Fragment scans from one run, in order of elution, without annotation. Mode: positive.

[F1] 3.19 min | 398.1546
213.041|20.00
229.076|39.45
245.071|27.03
295.194|38.38
304.104|23.78
313.203|40.55
319.307|22.17
331.210|100.00
332.225|23.24
354.882|24.33

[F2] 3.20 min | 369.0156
147.037|50.63
195.026|44.43
205.041|45.68
212.056|44.43
229.920|53.08
243.953|53.08
247.931|60.50
267.077|100.00
322.159|48.14
353.962|50.63

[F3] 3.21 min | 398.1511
223.076|74.46
232.083|33.33
287.070|36.89
301.100|31.20
304.098|82.28
313.203|39.01
331.209|100.00
335.080|43.97
354.876|33.33
377.908|34.03

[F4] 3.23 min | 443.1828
190.134|15.89
220.055|18.99
231.071|19.76
272.130|34.89
281.135|100.00
325.157|36.04
341.244|16.66
353.159|34.89
362.167|16.66
362.669|25.59

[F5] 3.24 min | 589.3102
288.005|3.56
293.046|5.07
302.195|3.80
303.151|8.56
337.207|3.33
382.980|3.25
393.207|4.12
418.263|3.49
587.301|28.61
589.314|100.00

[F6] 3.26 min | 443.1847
272.129|100.00
281.136|51.07
302.114|37.23
311.096|57.67
317.158|37.23
325.177|39.40
345.146|31.40
353.151|91.26
362.161|54.00
362.661|41.60

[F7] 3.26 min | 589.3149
237.087|2.81
239.077|2.87
287.107|5.07
303.146|8.31
387.087|2.75
413.207|2.87
427.269|6.35
586.294|3.36
587.297|25.34
589.315|100.00

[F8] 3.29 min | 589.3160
225.116|2.27
270.180|2.14
293.046|2.19
303.148|8.78
337.191|2.27
355.208|2.48
411.225|1.93
452.682|1.89
587.301|10.60
589.315|100.00

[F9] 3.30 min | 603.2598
241.092|8.28
272.122|9.84
391.018|8.95
415.152|13.87
424.189|9.17
430.171|9.84
443.171|10.29
445.137|20.58
477.174|9.17
603.255|100.00

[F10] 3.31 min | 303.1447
204.111|25.68
205.124|25.00
211.068|31.76
227.063|70.95
231.091|27.71
244.093|35.13
245.073|100.00
263.902|37.16
287.107|32.42
293.056|66.21

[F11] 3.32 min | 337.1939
221.108|22.47
255.089|15.19
258.947|16.14
261.149|20.25
277.143|13.29
279.157|51.56
312.933|15.50
319.187|14.87
335.181|30.69
337.193|100.00

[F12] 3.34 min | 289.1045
175.064|56.01
185.062|54.00
201.081|70.02
213.106|54.00
217.051|60.01
218.095|60.01
219.071|62.01
229.084|93.99
261.083|100.00
273.101|56.01

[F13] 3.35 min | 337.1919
221.114|31.86
232.084|19.35
276.911|17.56
277.146|15.48
279.155|100.00
280.163|19.64
292.985|15.48
295.918|16.07
313.209|16.07
335.180|29.47

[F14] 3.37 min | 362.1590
167.094|22.22
250.115|20.63
257.099|19.04
272.130|100.00
273.343|21.69
285.091|19.58
319.124|20.63
325.179|19.58
326.178|28.56
333.258|26.98

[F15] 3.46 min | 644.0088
298.109|11.08
358.139|13.23
362.661|17.24
373.238|13.84
400.131|12.30
413.212|100.00
414.204|29.54
602.026|14.15
623.026|12.93
644.007|46.46

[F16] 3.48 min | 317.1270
197.052|24.72
209.052|47.19
219.056|14.89
223.072|23.03
227.062|88.48
228.063|17.42
232.082|55.62
245.071|100.00
246.068|28.93
263.080|57.86

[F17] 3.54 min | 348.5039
159.076|72.00
214.859|70.03
244.073|68.00
247.935|66.03
272.122|70.03
284.854|76.00
301.122|80.00
314.134|84.00
324.879|70.03
326.213|100.00

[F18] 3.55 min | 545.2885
222.095|4.42
246.089|4.75
255.894|4.42
297.878|5.41
300.082|4.31
310.092|4.53
365.227|5.52
437.180|4.75
543.273|12.60
545.290|100.00

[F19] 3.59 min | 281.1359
151.036|97.25
174.988|88.89
221.079|83.33
224.104|97.25
238.065|100.00
239.105|91.69
243.089|86.14
251.141|88.89
261.121|88.89
261.925|91.69

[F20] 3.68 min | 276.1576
171.064|25.00
198.932|35.94
199.935|23.44
213.879|20.31
234.956|100.00
235.957|20.31
236.952|35.16
252.964|40.62
257.109|21.09
258.183|22.66

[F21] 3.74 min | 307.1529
219.178|100.00
252.864|28.27
255.089|21.02
263.909|34.06
271.009|23.19
284.196|23.91
290.064|20.29
291.194|21.74
305.123|27.54
305.272|21.02

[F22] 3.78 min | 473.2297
193.055|16.44
220.152|21.81
250.064|14.10
270.191|14.10
283.104|14.10
351.184|25.51
379.102|13.43
381.183|21.81
383.198|14.43
473.233|100.00

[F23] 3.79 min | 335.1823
167.044|15.77
198.055|16.59
227.072|16.17
235.127|16.17
272.901|16.59
275.127|18.25
277.142|100.00
292.980|19.92
312.931|19.50
317.172|22.41

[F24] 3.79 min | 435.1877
219.052|27.71
261.111|25.85
264.134|43.46
295.195|34.45
313.205|55.42
331.212|74.17
345.160|100.00
345.665|55.42
346.161|23.97
347.142|38.21

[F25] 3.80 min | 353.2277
229.035|17.75
235.054|17.75
264.127|18.35
294.915|34.33
300.911|20.12
313.209|27.22
331.214|51.46
350.164|23.67
351.204|76.32
353.228|100.00

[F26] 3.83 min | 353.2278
229.084|13.99
269.113|13.75
271.121|11.71
277.193|13.23
293.144|20.10
295.190|16.28
310.923|12.21
327.112|11.71
351.218|26.71
353.231|100.00

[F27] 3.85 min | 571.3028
219.178|2.57
228.155|2.94
230.084|3.80
247.090|2.51
281.125|3.48
414.166|3.32
443.196|4.60
515.120|2.78
569.289|15.25
571.309|100.00

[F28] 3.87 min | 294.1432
211.064|16.92
221.089|25.63
223.066|23.07
230.084|100.00
241.075|37.94
259.089|26.66
261.811|17.43
262.916|19.48
285.683|22.56
287.043|18.97

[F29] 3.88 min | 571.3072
335.243|2.38
345.158|2.96
362.091|2.33
394.138|2.43
443.183|4.22
456.147|2.47
540.216|2.57
567.293|2.47
569.297|3.98
571.307|100.00

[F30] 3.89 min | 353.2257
237.111|57.62
238.922|24.30
278.968|26.39
289.136|61.13
295.737|25.68
298.010|27.08
313.205|26.39
313.875|30.57
331.202|44.43
351.205|100.00

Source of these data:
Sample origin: Cyanobacteria
Instrument: microTOF LC
Preparation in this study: Crude extracts and 75% and 100% MeOH fractions after C8 chromatography; analysed by LC-MS on a microTOF LC instrument.
Material: culture extract
Method: microTOF LC
Setting: freshwater
Study: Freshwater Cyanobacteria Crudes and Fractions University of Hawaii at Manoa
Tags: Freshwater Cyanobacteria
